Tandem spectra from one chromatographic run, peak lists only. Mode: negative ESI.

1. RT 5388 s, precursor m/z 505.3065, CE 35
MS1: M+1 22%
487.958 | 24.2
486.727 | 35.8
475.579 | 41.5
468.730 | 15.7
461.302 | 100.0
459.448 | 76.7
279.342 | 17.4
249.229 | 23.9
215.016 | 39.5
197.117 | 41.3

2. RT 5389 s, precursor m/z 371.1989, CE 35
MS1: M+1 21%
353.263 | 63.6
343.336 | 6.4
337.257 | 3.7
327.358 | 37.5
325.250 | 12.8
299.240 | 5.0
259.267 | 4.2
231.278 | 13.0
205.141 | 7.3
181.041 | 100.0

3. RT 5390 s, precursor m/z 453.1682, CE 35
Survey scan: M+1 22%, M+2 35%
417.144 | 49.3
407.391 | 100.0
399.271 | 44.2
357.322 | 7.6
355.324 | 25.2
339.159 | 13.0
325.343 | 8.6
313.280 | 10.9
299.268 | 20.4
175.046 | 81.5

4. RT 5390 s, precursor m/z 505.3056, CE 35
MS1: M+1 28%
459.417 | 2.1
307.376 | 100.0
255.237 | 1.4
197.036 | 1.7

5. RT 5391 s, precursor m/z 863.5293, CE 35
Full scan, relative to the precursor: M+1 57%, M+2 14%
845.955 | 100.0
826.376 | 23.4
819.494 | 67.5
817.947 | 47.7
778.158 | 24.8
766.085 | 48.3
682.975 | 26.2
663.710 | 32.7
652.486 | 38.2
555.618 | 44.3

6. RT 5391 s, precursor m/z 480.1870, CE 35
478.245 | 21.9
472.185 | 23.7
464.208 | 17.7
463.528 | 84.4
462.100 | 100.0
461.036 | 24.8
417.007 | 38.7
399.254 | 46.0
355.370 | 20.1
226.848 | 23.6

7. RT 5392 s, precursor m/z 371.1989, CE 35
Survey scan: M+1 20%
353.300 | 52.0
343.178 | 7.0
329.139 | 4.0
327.345 | 31.7
325.248 | 10.8
299.325 | 6.8
259.207 | 3.1
231.208 | 8.5
205.005 | 4.8
181.016 | 100.0

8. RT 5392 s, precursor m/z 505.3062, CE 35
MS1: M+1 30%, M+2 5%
459.441 | 1.3
307.363 | 100.0
255.281 | 2.2
197.020 | 1.5

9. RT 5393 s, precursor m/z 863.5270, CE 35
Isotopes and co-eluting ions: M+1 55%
847.844 | 23.9
846.676 | 18.3
845.693 | 63.4
818.109 | 66.1
781.213 | 100.0
779.558 | 31.0
585.503 | 19.5
567.328 | 16.8
555.116 | 34.7
519.351 | 18.0

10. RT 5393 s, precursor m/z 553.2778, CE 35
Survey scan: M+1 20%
537.476 | 64.4
536.314 | 38.8
535.023 | 64.1
515.557 | 34.2
509.843 | 100.0
508.570 | 41.2
463.185 | 65.9
327.151 | 65.5
205.011 | 58.1
181.129 | 74.6

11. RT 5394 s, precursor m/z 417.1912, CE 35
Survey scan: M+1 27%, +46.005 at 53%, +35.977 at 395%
399.102 | 100.0
373.116 | 13.8
371.228 | 22.9
357.383 | 27.9
355.238 | 16.2
299.228 | 53.9
297.323 | 25.2
273.322 | 10.2
269.205 | 10.6
167.037 | 12.5

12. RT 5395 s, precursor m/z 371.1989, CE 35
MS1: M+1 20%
353.304 | 50.5
343.306 | 5.7
329.299 | 5.2
327.284 | 39.6
325.256 | 13.1
299.265 | 6.5
231.169 | 15.8
209.170 | 4.7
205.193 | 4.4
181.043 | 100.0

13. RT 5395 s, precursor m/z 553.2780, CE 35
535.420 | 97.1
517.631 | 37.8
515.302 | 48.6
509.381 | 45.6
508.009 | 69.2
493.388 | 50.9
457.073 | 77.1
405.293 | 37.1
371.104 | 59.5
181.133 | 100.0

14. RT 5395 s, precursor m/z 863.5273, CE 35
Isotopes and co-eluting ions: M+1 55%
819.741 | 87.0
818.430 | 49.2
817.023 | 100.0
802.141 | 33.0
756.322 | 32.7
701.179 | 73.8
649.037 | 32.3
599.342 | 41.6
505.189 | 35.9
474.100 | 47.3

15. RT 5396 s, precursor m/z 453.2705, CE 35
435.084 | 4.8
417.209 | 12.4
407.338 | 100.0
399.206 | 9.1
357.322 | 2.6
355.336 | 6.4
339.231 | 3.9
325.329 | 2.5
299.134 | 5.0
174.945 | 21.0

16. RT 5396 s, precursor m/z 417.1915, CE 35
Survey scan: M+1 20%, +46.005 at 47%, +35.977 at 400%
398.674 | 30.6
371.120 | 57.4
357.271 | 18.6
341.091 | 24.2
331.348 | 19.9
299.292 | 100.0
297.227 | 19.0
290.297 | 17.0
185.070 | 12.8
166.978 | 13.1

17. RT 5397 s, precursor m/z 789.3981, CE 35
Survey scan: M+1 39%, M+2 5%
775.822 | 15.6
751.736 | 18.0
743.452 | 32.2
742.805 | 21.4
465.499 | 16.8
459.312 | 60.1
458.294 | 100.0
457.135 | 63.2
456.278 | 48.0
417.141 | 31.8

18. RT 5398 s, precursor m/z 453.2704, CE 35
435.036 | 6.0
417.295 | 8.0
409.115 | 2.0
407.356 | 100.0
399.089 | 6.5
355.306 | 5.0
339.038 | 3.2
313.143 | 1.9
299.282 | 3.0
174.971 | 17.6

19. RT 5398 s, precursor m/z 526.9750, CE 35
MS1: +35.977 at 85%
509.414 | 54.2
508.651 | 13.0
490.277 | 8.6
483.168 | 5.1
480.209 | 18.4
463.133 | 58.8
443.117 | 100.0
361.166 | 6.2
343.159 | 7.1
272.891 | 8.0

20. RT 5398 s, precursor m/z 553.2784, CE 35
535.248 | 82.1
525.374 | 36.0
509.517 | 67.9
507.515 | 47.3
493.488 | 40.9
478.415 | 25.7
457.238 | 58.2
456.034 | 23.9
221.894 | 28.7
181.105 | 100.0

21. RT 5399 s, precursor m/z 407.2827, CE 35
389.370 | 100.0
363.120 | 1.1
311.019 | 1.0

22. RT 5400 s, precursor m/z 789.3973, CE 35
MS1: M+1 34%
771.508 | 38.8
752.530 | 13.3
745.572 | 15.4
743.631 | 11.8
742.446 | 18.3
721.372 | 8.5
645.388 | 10.7
459.276 | 12.2
458.217 | 100.0
457.140 | 16.9

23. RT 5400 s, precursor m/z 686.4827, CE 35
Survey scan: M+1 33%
668.237 | 30.4
666.178 | 13.9
645.820 | 10.5
642.153 | 22.6
640.737 | 20.3
639.953 | 50.3
447.348 | 22.2
423.292 | 11.5
280.298 | 93.6
255.287 | 100.0

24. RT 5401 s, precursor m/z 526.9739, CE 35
512.690 | 5.0
511.305 | 10.3
509.256 | 100.0
483.110 | 8.7
481.244 | 5.5
480.300 | 22.7
463.114 | 30.1
443.030 | 73.2
435.284 | 4.7
393.313 | 7.2

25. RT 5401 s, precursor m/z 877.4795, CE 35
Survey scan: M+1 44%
859.717 | 40.8
848.803 | 30.9
833.321 | 77.9
831.426 | 100.0
812.854 | 42.3
694.394 | 33.7
528.537 | 28.2
488.684 | 21.3
420.111 | 21.0
331.079 | 20.5

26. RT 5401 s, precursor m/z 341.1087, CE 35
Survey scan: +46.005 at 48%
324.318 | 8.0
323.261 | 100.0
310.087 | 8.5
297.109 | 31.3
198.995 | 7.9
182.960 | 7.4
178.999 | 90.3
161.029 | 26.0
143.061 | 19.7
100.960 | 6.6

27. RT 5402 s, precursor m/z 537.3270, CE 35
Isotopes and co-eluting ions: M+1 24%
522.574 | 5.2
521.288 | 3.5
519.535 | 17.5
518.252 | 4.1
502.280 | 2.6
493.108 | 3.7
491.315 | 100.0
441.365 | 3.4
395.099 | 3.3
253.096 | 3.3

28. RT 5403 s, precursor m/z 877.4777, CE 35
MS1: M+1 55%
859.235 | 65.9
849.837 | 34.9
831.463 | 43.7
830.852 | 100.0
681.721 | 41.0
679.342 | 38.1
609.939 | 29.9
543.740 | 37.3
528.507 | 28.6
255.272 | 29.0

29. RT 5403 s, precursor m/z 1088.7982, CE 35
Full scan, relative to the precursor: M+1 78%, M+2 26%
1071.744 | 61.1
1044.953 | 27.4
1043.896 | 56.4
1042.808 | 100.0
895.305 | 33.3
787.243 | 32.9
759.484 | 48.7
758.233 | 44.9
729.213 | 32.8
712.564 | 38.5

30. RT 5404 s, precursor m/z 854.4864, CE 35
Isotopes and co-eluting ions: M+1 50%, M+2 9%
837.483 | 22.5
811.337 | 26.1
809.441 | 100.0
808.474 | 46.7
793.633 | 11.9
771.080 | 7.8
759.497 | 8.1
758.334 | 9.4
625.513 | 9.2
478.406 | 8.2

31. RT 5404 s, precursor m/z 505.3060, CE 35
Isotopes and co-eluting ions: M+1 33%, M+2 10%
492.051 | 1.0
488.194 | 1.3
470.224 | 3.3
462.278 | 1.5
460.349 | 1.7
307.353 | 100.0
197.145 | 1.6

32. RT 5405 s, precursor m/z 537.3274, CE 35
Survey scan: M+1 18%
528.733 | 3.4
521.469 | 7.0
520.315 | 8.0
519.344 | 23.6
500.762 | 7.9
491.177 | 100.0
454.652 | 5.1
453.312 | 3.1
255.257 | 51.7
253.217 | 4.0

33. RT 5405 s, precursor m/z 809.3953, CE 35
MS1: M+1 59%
791.664 | 39.6
790.761 | 29.7
782.140 | 14.4
765.613 | 30.4
763.431 | 25.4
762.500 | 100.0
755.042 | 33.0
731.935 | 21.5
679.033 | 17.9
478.692 | 30.5

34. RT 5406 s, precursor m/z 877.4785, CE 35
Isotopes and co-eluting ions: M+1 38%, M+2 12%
868.472 | 21.6
859.605 | 21.4
831.516 | 25.4
830.715 | 40.2
813.156 | 100.0
801.550 | 23.0
711.876 | 23.3
637.136 | 23.0
625.752 | 33.3
449.263 | 65.7

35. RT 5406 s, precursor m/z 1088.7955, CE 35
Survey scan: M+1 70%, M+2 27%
1074.721 | 22.0
1043.534 | 100.0
928.377 | 16.0
838.156 | 22.6
831.596 | 27.1
787.602 | 18.6
759.510 | 15.7
758.506 | 92.2
740.245 | 19.7
712.634 | 12.8

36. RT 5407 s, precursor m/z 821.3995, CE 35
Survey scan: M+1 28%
803.560 | 34.5
802.597 | 35.7
777.532 | 26.0
667.346 | 100.0
579.426 | 27.3
559.545 | 21.1
531.302 | 44.1
483.435 | 22.1
451.384 | 26.4
419.284 | 21.4

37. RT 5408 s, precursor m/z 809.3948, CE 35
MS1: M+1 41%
791.551 | 23.6
790.656 | 25.0
774.610 | 16.3
764.750 | 48.2
763.671 | 53.2
763.022 | 15.6
762.418 | 100.0
746.438 | 22.6
725.110 | 16.9
478.385 | 54.8

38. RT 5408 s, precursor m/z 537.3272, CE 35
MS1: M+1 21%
521.417 | 14.5
519.483 | 58.1
501.149 | 17.5
493.408 | 27.6
491.222 | 100.0
475.502 | 11.0
470.837 | 8.6
296.096 | 9.2
255.319 | 43.9
235.159 | 10.2

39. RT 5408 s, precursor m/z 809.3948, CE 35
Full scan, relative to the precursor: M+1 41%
792.752 | 89.4
792.026 | 100.0
774.894 | 32.6
764.578 | 21.4
722.818 | 32.4
670.831 | 41.3
662.726 | 19.9
619.580 | 19.7
445.455 | 21.6
309.249 | 43.9

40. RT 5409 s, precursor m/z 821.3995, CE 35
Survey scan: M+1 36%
803.515 | 34.6
802.681 | 40.0
777.349 | 35.3
774.585 | 26.3
759.504 | 58.4
685.120 | 22.5
667.525 | 100.0
549.512 | 30.0
523.451 | 22.9
501.442 | 26.2

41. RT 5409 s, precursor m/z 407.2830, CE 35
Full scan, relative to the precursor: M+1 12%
389.346 | 100.0
361.234 | 1.0
343.341 | 6.3
329.309 | 2.6

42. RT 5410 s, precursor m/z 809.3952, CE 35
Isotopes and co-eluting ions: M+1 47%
791.542 | 58.3
790.462 | 49.2
765.587 | 23.1
763.646 | 25.5
762.459 | 100.0
727.425 | 20.6
679.343 | 21.9
551.359 | 30.3
478.331 | 32.0
309.265 | 27.1

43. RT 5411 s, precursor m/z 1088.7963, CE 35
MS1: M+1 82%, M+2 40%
1071.420 | 14.6
1043.501 | 100.0
1042.789 | 25.7
796.948 | 29.8
787.452 | 26.0
759.450 | 47.6
758.482 | 68.7
757.705 | 22.3
675.876 | 26.1
489.270 | 17.0

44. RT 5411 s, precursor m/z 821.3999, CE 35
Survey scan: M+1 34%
802.849 | 32.4
774.509 | 18.9
715.577 | 37.3
667.280 | 100.0
623.389 | 34.5
549.310 | 15.7
533.352 | 14.7
505.540 | 15.5
475.393 | 16.1
433.338 | 22.4

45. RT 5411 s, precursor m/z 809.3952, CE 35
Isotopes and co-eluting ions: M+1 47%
801.034 | 22.0
793.439 | 53.5
791.893 | 94.9
781.322 | 28.0
774.616 | 28.1
766.416 | 100.0
764.612 | 54.7
763.571 | 21.7
760.360 | 22.1
257.161 | 21.4

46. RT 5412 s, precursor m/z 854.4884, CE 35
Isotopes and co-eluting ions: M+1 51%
838.833 | 7.0
836.768 | 7.6
832.033 | 8.9
811.265 | 11.5
809.400 | 100.0
808.479 | 68.6
758.435 | 11.9
543.355 | 6.8
525.311 | 10.9
524.207 | 41.0

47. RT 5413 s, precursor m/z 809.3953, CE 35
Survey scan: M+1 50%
792.009 | 100.0
788.093 | 38.3
766.533 | 40.0
765.713 | 55.7
764.772 | 48.4
763.790 | 32.3
757.703 | 34.3
479.784 | 29.8
478.778 | 24.7
309.270 | 31.7

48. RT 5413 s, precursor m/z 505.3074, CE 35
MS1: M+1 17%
491.195 | 12.5
486.854 | 14.8
470.327 | 13.1
463.323 | 16.5
461.230 | 26.8
459.217 | 100.0
433.490 | 11.1
423.485 | 11.0
323.244 | 11.5
215.082 | 21.2

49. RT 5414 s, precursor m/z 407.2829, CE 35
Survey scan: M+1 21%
389.348 | 100.0
361.124 | 1.4
343.378 | 4.4
310.947 | 1.2

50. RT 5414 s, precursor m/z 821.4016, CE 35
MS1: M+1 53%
804.494 | 70.8
786.571 | 67.7
760.434 | 54.2
759.769 | 55.4
668.362 | 100.0
667.309 | 82.1
623.607 | 69.2
580.261 | 87.1
507.023 | 66.5
489.201 | 49.3

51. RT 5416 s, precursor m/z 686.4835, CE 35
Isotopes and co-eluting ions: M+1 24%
668.138 | 32.1
642.161 | 9.2
640.091 | 12.5
618.473 | 6.8
424.454 | 8.5
423.304 | 17.4
407.209 | 5.6
279.300 | 100.0
256.205 | 30.5
255.238 | 36.6

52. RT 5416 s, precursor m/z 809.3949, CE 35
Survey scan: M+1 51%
796.015 | 28.6
793.358 | 41.2
792.400 | 38.0
775.918 | 44.6
767.434 | 37.7
766.477 | 50.8
765.475 | 100.0
733.914 | 35.0
717.443 | 27.8
668.874 | 42.9

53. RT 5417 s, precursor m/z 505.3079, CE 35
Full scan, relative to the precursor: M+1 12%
503.450 | 5.7
486.834 | 20.6
477.678 | 8.6
461.245 | 16.3
459.360 | 100.0
436.267 | 8.0
392.189 | 8.0
374.721 | 9.2
331.409 | 9.9
323.211 | 16.5

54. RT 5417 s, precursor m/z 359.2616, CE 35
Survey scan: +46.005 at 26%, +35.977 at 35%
343.358 | 2.7
341.292 | 100.0

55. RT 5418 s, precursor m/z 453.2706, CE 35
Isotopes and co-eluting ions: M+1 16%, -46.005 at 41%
435.119 | 5.9
407.440 | 100.0
355.286 | 1.1
174.984 | 2.7

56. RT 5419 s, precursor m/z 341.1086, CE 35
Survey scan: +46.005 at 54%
324.872 | 19.0
323.351 | 100.0
322.241 | 22.7
297.373 | 17.3
279.233 | 18.5
272.732 | 11.4
179.081 | 39.1
160.945 | 14.4
142.945 | 11.4
113.031 | 13.2

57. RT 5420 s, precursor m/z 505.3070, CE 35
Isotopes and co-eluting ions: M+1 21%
487.946 | 4.2
486.880 | 7.3
477.299 | 2.1
470.425 | 2.0
461.238 | 8.1
459.296 | 13.9
425.358 | 2.4
313.373 | 1.8
307.333 | 100.0
281.179 | 3.6

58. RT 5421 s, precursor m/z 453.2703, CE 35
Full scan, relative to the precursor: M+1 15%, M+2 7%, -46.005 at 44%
435.239 | 4.6
407.339 | 100.0
175.096 | 2.0

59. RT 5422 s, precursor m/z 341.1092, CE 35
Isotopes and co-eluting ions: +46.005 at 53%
325.371 | 24.5
323.358 | 100.0
322.393 | 32.1
297.274 | 27.6
279.325 | 13.8
199.002 | 11.0
179.028 | 59.5
160.826 | 17.8
143.117 | 12.3
112.977 | 11.2

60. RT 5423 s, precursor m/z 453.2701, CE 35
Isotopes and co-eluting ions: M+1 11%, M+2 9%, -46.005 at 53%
435.200 | 3.8
407.343 | 100.0
175.049 | 2.3

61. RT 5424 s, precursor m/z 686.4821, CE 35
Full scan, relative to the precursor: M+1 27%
668.514 | 9.5
640.386 | 7.0
639.428 | 12.5
623.448 | 6.0
426.286 | 5.7
424.368 | 6.1
417.867 | 8.1
387.412 | 8.6
280.308 | 46.6
279.327 | 100.0

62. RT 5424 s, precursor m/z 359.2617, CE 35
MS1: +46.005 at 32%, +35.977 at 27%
343.413 | 2.1
341.318 | 100.0
315.279 | 1.8
313.019 | 1.3
299.347 | 2.1

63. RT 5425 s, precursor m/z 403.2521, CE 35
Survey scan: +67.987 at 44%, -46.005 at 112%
387.310 | 79.1
385.886 | 19.9
385.257 | 100.0
374.679 | 11.2
369.437 | 23.5
359.433 | 76.9
356.903 | 43.9
339.369 | 72.4
301.205 | 13.0
149.032 | 12.6

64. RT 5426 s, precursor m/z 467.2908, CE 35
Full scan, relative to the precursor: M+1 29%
451.433 | 4.9
450.341 | 23.3
449.309 | 54.1
421.066 | 3.7
405.363 | 1.9
403.230 | 1.6
367.348 | 1.4
269.262 | 100.0
197.008 | 2.1
195.096 | 1.3

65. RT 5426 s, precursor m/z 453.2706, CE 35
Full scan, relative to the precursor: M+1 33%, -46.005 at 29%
436.174 | 5.8
435.488 | 4.1
410.326 | 1.3
408.448 | 100.0
407.437 | 17.6
400.466 | 1.0
356.386 | 1.1
200.861 | 2.8
174.799 | 1.5

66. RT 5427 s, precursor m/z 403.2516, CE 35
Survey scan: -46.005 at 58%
387.379 | 49.7
386.085 | 10.1
385.383 | 100.0
367.148 | 10.0
359.282 | 29.7
357.106 | 30.9
341.394 | 9.5
339.245 | 53.0
149.029 | 23.8
134.899 | 10.1

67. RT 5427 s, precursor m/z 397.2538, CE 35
380.010 | 14.9
379.150 | 90.4
355.273 | 18.0
354.046 | 16.1
353.144 | 100.0
351.154 | 27.9
335.291 | 40.1
254.122 | 21.1
251.202 | 24.3
214.930 | 28.2

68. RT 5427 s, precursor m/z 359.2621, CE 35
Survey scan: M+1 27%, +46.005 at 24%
343.303 | 2.0
341.297 | 100.0
340.110 | 1.9

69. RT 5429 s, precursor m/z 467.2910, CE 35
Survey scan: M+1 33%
450.460 | 13.5
449.366 | 59.9
429.475 | 1.2
423.386 | 3.0
421.133 | 2.5
405.319 | 2.5
399.286 | 1.1
270.124 | 1.6
269.288 | 100.0
197.021 | 2.6

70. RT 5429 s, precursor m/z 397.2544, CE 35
379.279 | 100.0
369.802 | 13.7
361.184 | 25.7
356.227 | 15.0
354.308 | 10.4
353.336 | 54.7
351.069 | 20.1
343.416 | 32.2
335.397 | 19.8
251.191 | 16.5

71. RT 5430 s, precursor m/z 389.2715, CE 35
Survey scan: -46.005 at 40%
373.436 | 11.9
372.414 | 16.9
371.294 | 100.0
345.244 | 3.3
343.061 | 3.7

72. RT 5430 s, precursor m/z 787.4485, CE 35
751.690 | 9.2
750.697 | 5.9
749.373 | 4.4
741.389 | 5.2
656.687 | 3.5
457.248 | 52.4
456.302 | 100.0
455.692 | 28.0
454.320 | 7.2
441.193 | 6.3

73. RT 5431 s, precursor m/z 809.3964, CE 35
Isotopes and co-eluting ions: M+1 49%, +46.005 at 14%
790.780 | 49.8
785.794 | 38.0
773.542 | 37.5
765.528 | 99.0
764.345 | 60.9
763.504 | 100.0
762.603 | 49.2
747.477 | 40.0
695.459 | 46.9
555.469 | 38.7

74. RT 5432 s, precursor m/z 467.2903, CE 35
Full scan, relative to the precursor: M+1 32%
451.465 | 2.0
450.432 | 32.7
449.353 | 100.0
423.070 | 6.5
421.235 | 7.5
405.317 | 2.9
395.485 | 2.0
383.161 | 2.6
214.989 | 2.6
197.045 | 6.2

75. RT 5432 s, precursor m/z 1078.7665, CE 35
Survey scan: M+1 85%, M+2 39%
1075.795 | 8.1
1071.711 | 3.9
1062.363 | 6.1
1058.295 | 4.4
751.185 | 2.8
750.549 | 100.0
749.856 | 45.5
748.793 | 41.7
735.835 | 2.5
662.428 | 3.0

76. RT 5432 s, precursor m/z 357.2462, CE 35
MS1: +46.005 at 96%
341.353 | 11.9
339.341 | 100.0
323.397 | 6.1
315.270 | 5.6
313.229 | 7.3
299.264 | 4.1
285.190 | 4.7
257.236 | 6.6
245.166 | 4.3
243.244 | 4.2

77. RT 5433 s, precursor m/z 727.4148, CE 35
719.394 | 20.0
710.947 | 9.7
708.917 | 18.5
681.227 | 100.0
680.425 | 15.7
647.380 | 11.2
549.509 | 10.7
483.455 | 11.1
461.423 | 11.9
382.452 | 15.1

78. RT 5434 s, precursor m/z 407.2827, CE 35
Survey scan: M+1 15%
389.332 | 100.0
343.407 | 6.1
329.226 | 2.6

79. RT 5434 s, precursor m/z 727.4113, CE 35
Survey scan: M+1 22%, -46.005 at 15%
723.309 | 9.1
718.585 | 12.8
709.012 | 12.7
681.282 | 100.0
673.862 | 12.1
569.656 | 13.1
535.702 | 6.6
434.033 | 9.1
397.188 | 15.0
388.339 | 7.4

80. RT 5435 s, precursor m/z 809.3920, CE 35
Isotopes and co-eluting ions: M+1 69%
791.711 | 45.7
790.866 | 48.0
790.240 | 20.3
765.398 | 100.0
763.538 | 40.8
762.567 | 56.3
669.700 | 22.3
579.382 | 21.6
567.896 | 24.2
267.176 | 19.6

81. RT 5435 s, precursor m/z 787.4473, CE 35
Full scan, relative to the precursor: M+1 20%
769.279 | 13.7
751.741 | 18.9
749.413 | 8.7
699.345 | 9.0
457.283 | 87.8
456.274 | 100.0
455.219 | 17.7
454.270 | 8.7
442.325 | 14.6
441.022 | 7.6

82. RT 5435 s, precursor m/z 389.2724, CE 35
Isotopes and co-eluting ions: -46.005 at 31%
374.308 | 1.7
373.387 | 13.5
372.359 | 15.9
371.289 | 100.0
353.246 | 2.4
343.183 | 7.3

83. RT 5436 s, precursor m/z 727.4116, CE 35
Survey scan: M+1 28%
690.672 | 7.5
682.873 | 9.3
682.078 | 7.2
681.345 | 100.0
680.682 | 26.8
647.481 | 14.1
559.817 | 7.1
553.408 | 7.7
523.148 | 6.5
397.171 | 9.6

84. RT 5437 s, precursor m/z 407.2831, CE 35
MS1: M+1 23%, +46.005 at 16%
389.328 | 100.0
361.009 | 1.0
343.273 | 6.1
329.337 | 2.3

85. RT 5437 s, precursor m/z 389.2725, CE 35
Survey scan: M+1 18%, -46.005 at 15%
373.385 | 12.5
372.286 | 18.2
371.331 | 100.0
355.201 | 1.0
353.347 | 1.6
345.245 | 3.4
343.205 | 3.4

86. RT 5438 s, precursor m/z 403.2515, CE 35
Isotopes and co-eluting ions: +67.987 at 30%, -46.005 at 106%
387.476 | 71.2
385.354 | 100.0
384.201 | 9.0
359.383 | 10.5
357.210 | 36.8
341.271 | 6.4
338.782 | 18.6
319.839 | 12.1
311.907 | 7.9
148.917 | 7.2

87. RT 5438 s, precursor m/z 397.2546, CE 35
380.074 | 53.3
379.135 | 100.0
363.082 | 17.9
353.159 | 68.4
351.252 | 39.2
343.347 | 41.2
325.146 | 45.0
281.229 | 18.0
251.139 | 20.8
130.963 | 21.6

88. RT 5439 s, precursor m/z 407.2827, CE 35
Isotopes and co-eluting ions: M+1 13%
389.368 | 100.0
361.219 | 1.9
329.399 | 3.6

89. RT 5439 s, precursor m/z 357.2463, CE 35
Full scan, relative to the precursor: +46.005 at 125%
341.397 | 19.0
339.374 | 100.0
323.400 | 9.4
321.372 | 7.1
315.369 | 9.1
313.226 | 14.1
285.302 | 10.0
271.287 | 9.7
257.155 | 6.4
229.135 | 6.7

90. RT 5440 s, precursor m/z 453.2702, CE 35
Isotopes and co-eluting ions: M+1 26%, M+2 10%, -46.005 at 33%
439.236 | 1.1
436.080 | 5.8
431.316 | 1.3
408.332 | 100.0
407.281 | 11.3
400.115 | 1.2
340.219 | 1.3
200.803 | 2.3

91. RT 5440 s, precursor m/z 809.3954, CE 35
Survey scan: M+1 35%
791.445 | 68.1
790.698 | 45.8
765.320 | 65.6
763.452 | 100.0
762.423 | 30.9
757.528 | 28.7
733.376 | 27.2
731.521 | 32.4
669.201 | 26.3
478.378 | 46.9

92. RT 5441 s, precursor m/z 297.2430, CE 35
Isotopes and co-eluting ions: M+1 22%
282.056 | 2.4
281.082 | 5.2
279.329 | 100.0
261.972 | 5.1
254.851 | 4.5
253.227 | 64.5
251.234 | 2.7
233.187 | 2.5
225.258 | 3.7
183.073 | 80.5

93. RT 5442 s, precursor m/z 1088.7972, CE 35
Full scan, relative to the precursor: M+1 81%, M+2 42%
1043.404 | 100.0
1042.530 | 64.7
975.462 | 32.8
936.562 | 38.9
929.476 | 36.2
789.819 | 30.7
788.713 | 24.7
760.150 | 46.4
712.768 | 30.6
677.627 | 27.9

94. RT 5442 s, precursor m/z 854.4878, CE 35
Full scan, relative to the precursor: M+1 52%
819.569 | 6.5
811.524 | 11.3
809.418 | 100.0
808.543 | 47.7
759.549 | 20.2
758.803 | 10.7
688.853 | 8.4
603.795 | 7.1
525.351 | 11.7
524.357 | 12.0

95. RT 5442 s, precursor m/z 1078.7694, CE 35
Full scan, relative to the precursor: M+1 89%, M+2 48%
1064.036 | 1.7
1063.235 | 2.6
1057.008 | 8.0
1026.277 | 12.0
1016.486 | 4.6
915.257 | 7.7
750.655 | 100.0
749.730 | 38.3
748.768 | 33.7
576.438 | 3.6

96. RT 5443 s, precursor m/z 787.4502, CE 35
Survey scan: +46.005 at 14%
770.074 | 5.3
769.254 | 8.8
751.422 | 15.2
750.099 | 10.0
748.935 | 8.2
741.432 | 6.1
457.347 | 50.2
456.212 | 100.0
455.447 | 18.7
441.432 | 4.5

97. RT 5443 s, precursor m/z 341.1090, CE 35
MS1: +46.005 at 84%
324.913 | 13.2
323.236 | 100.0
294.831 | 5.6
272.697 | 5.7
255.123 | 7.3
208.214 | 6.0
179.070 | 27.9
161.013 | 5.3
142.999 | 5.7
118.897 | 6.9

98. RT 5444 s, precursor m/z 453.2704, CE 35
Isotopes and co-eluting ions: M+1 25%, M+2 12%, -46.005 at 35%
435.063 | 6.7
421.287 | 1.6
407.345 | 100.0
175.057 | 2.1

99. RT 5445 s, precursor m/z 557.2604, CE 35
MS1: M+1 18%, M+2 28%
539.018 | 6.8
537.379 | 2.9
521.257 | 8.7
513.606 | 1.9
495.436 | 1.9
493.096 | 3.7
414.251 | 1.7
285.172 | 1.8
279.180 | 100.0
219.224 | 2.3

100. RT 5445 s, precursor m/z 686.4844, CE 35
669.236 | 8.3
668.072 | 14.6
640.442 | 12.0
625.262 | 7.3
486.322 | 5.8
424.509 | 17.0
423.205 | 4.3
279.247 | 100.0
256.262 | 10.2
255.258 | 20.9

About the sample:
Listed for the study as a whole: Petroselinum crispum, blank sample
Instrument: LTQ-FT (Thermo Fisher Scientific)
This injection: tissue: root; cultivar: Paramount; treatment: cultivation shelf grown, 15N labeled
Data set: LC-MS analysis of parsley
